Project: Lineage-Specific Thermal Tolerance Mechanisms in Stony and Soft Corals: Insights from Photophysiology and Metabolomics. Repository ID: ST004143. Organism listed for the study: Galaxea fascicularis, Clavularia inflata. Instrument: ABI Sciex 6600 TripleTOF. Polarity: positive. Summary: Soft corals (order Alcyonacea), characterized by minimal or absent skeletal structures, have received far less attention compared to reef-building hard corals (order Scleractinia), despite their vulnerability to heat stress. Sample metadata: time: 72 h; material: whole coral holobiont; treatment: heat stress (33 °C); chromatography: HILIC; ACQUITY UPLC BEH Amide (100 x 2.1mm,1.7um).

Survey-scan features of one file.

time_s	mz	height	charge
113	549.268	1.2e6	-
113	522.379	1.2e6	-
113	243.211	1.2e6	-
113	267.160	1.2e6	-
113	271.206	1.1e6	-
113	630.421	1.1e6	-
113	279.159	9.5e5	-
113	144.982	8.0e5	-
113	241.195	1.2e7	1
113	331.227	9.3e6	1
113	493.280	8.9e6	1
113	275.200	7.7e6	1
113	353.270	7.5e6	1
113	333.242	7.3e6	1
113	549.246	6.2e6	-
113	261.221	5.3e6	1
113	282.279	4.4e6	-
113	171.117	4.3e6	-
113	118.065	3.3e6	-
113	282.119	3.2e6	-
113	119.086	3.2e6	-
113	175.098	3.1e6	-
113	510.364	3.1e6	-
113	197.132	2.7e6	-
113	88.112	2.7e6	-
113	782.569	2.7e6	1
113	806.611	2.5e6	1
113	537.303	2.2e6	-
113	532.348	2.0e6	-
113	229.159	2.0e6	-
113	495.296	1.9e6	-
113	201.127	1.9e6	-
113	109.101	1.9e6	-
113	121.101	1.8e6	-
113	888.597	1.8e6	1
113	199.148	1.7e6	-
113	276.268	1.7e6	-
113	555.329	1.6e6	-
113	347.222	1.5e6	-
113	129.070	1.4e6	-
113	300.290	1.4e6	-
113	211.148	1.2e6	-
113	149.133	1.1e6	-
113	93.070	1.1e6	-
113	163.112	1.1e6	-
113	531.293	1.0e6	-
113	632.598	1.0e6	-
113	116.071	1.0e6	-
113	155.086	9.6e5	-
113	143.086	8.9e5	-
114	91.054	6.7e6	-
114	175.148	6.6e6	-
114	173.132	6.1e6	-
114	213.164	5.7e6	1
114	152.071	5.4e6	-
114	105.070	5.2e6	-
114	542.332	4.5e6	1
114	794.651	3.9e6	-
114	130.050	3.7e6	-
114	626.461	3.7e6	1
114	145.101	3.6e6	-
114	416.279	2.8e6	-
114	117.070	2.7e6	-
114	187.112	2.7e6	-
114	133.101	2.6e6	-
114	551.262	2.3e6	-
114	135.117	2.3e6	-
114	604.479	2.1e6	1
114	618.582	1.8e6	-
114	160.097	1.8e6	-
114	513.305	1.7e6	-
114	600.571	1.5e6	-
114	277.227	1.5e6	-
114	554.332	1.5e6	-
114	161.096	1.4e6	-
114	173.096	1.3e6	-
114	168.081	1.2e6	-
114	102.055	1.1e6	-
114	115.054	1.1e6	-
114	345.206	1.1e6	-
115	604.566	1.0e7	1
115	586.556	5.9e6	1
115	785.634	2.3e6	-
115	544.348	2.0e6	-
115	124.076	1.9e6	-
115	189.127	1.8e6	-
115	758.568	1.6e6	-
115	217.195	1.5e6	-
115	619.586	1.2e6	-
115	474.358	1.0e6	-
115	752.603	6.4e6	1
115	780.635	5.9e6	1
115	612.444	3.2e6	1
115	500.395	2.7e6	-
115	470.327	2.0e6	-
115	140.071	1.9e6	-
115	730.345	1.7e6	-
115	235.206	1.2e6	-
115	149.096	9.6e5	-
116	339.253	3.6e6	-
116	965.662	3.1e6	-
116	321.242	2.8e6	-
116	590.463	2.3e6	-
116	85.180	1.1e6	-
116	479.192	1.0e6	-
116	149.071	9.2e5	-
117	118.116	1.9e6	-
117	994.698	4.8e6	1
117	795.502	3.4e6	-
117	102.091	2.6e6	-
117	590.550	2.2e6	1
117	85.089	2.0e6	-
117	405.213	1.7e6	-
117	738.588	1.6e6	1
117	748.571	1.6e6	1
117	324.145	1.5e6	-
117	939.547	1.3e6	1
118	843.593	6.3e6	-
118	1009.687	1.3e6	-
119	906.410	6.1e6	1
119	512.267	5.9e6	1
119	979.678	3.2e6	-
119	630.180	2.9e6	-
119	773.519	2.3e6	-
119	913.736	1.6e6	-
119	184.108	1.5e6	-
119	724.572	1.3e6	-
119	81.034	1.3e6	-
119	558.317	1.3e6	-
119	285.242	1.2e6	-
119	261.088	9.4e5	-
119	256.132	1.0e7	-
119	993.693	7.8e6	-
119	242.117	7.1e6	-
119	806.322	5.8e6	1
119	833.599	3.5e6	-
119	709.339	2.3e6	-
119	592.224	2.0e6	-
119	966.665	1.9e6	-
120	584.414	1.2e7	1
120	842.590	1.1e7	-
120	562.431	1.1e7	1
120	616.202	5.2e6	1
120	547.234	2.7e6	1
120	997.676	2.7e6	1
120	109.028	2.0e6	-
120	496.363	1.7e6	-
120	738.660	1.2e6	-
120	159.067	1.0e6	-
120	520.363	1.0e6	-
120	1010.691	9.0e5	-
121	98.060	4.7e6	-
121	333.159	3.2e6	-
121	433.108	2.7e6	-
121	406.136	1.8e6	-
121	600.387	1.4e6	-
121	789.296	1.3e6	-
121	257.128	1.2e6	-
121	529.224	1.1e6	-
121	474.285	1.1e6	-
121	108.044	9.2e5	-
121	228.124	8.7e5	-
121	113.082	8.6e5	-
121	767.469	8.9e6	1
121	615.209	6.0e6	-
121	389.353	3.5e6	-
121	184.046	3.4e6	-
121	127.039	2.7e6	-
121	323.149	2.3e6	-
121	97.029	2.2e6	-
121	419.129	1.9e6	-
121	498.379	1.0e6	-
121	872.548	9.1e5	-
121	139.061	8.8e5	-
121	1025.683	8.7e5	-
121	89.071	8.6e5	-
122	96.044	1.3e7	1
122	398.327	1.1e7	1
122	745.487	3.9e6	1
122	530.493	3.5e6	1
122	357.133	2.9e6	-
122	277.228	2.9e6	-
122	750.547	1.3e6	-
122	156.049	1.2e6	-
122	205.084	1.1e6	-
122	829.576	9.7e5	-
122	216.124	9.3e5	-
122	100.087	8.3e5	-
123	586.371	8.6e6	1
123	125.082	5.4e6	-
123	290.269	3.7e6	-
123	88.514	3.6e6	-
123	799.597	1.5e6	-
123	418.295	1.5e6	-
123	180.113	1.3e6	-
123	786.660	9.7e5	-
123	330.336	8.2e5	-
123	474.379	2.3e6	-
123	892.630	1.9e6	-
123	568.382	1.8e6	-
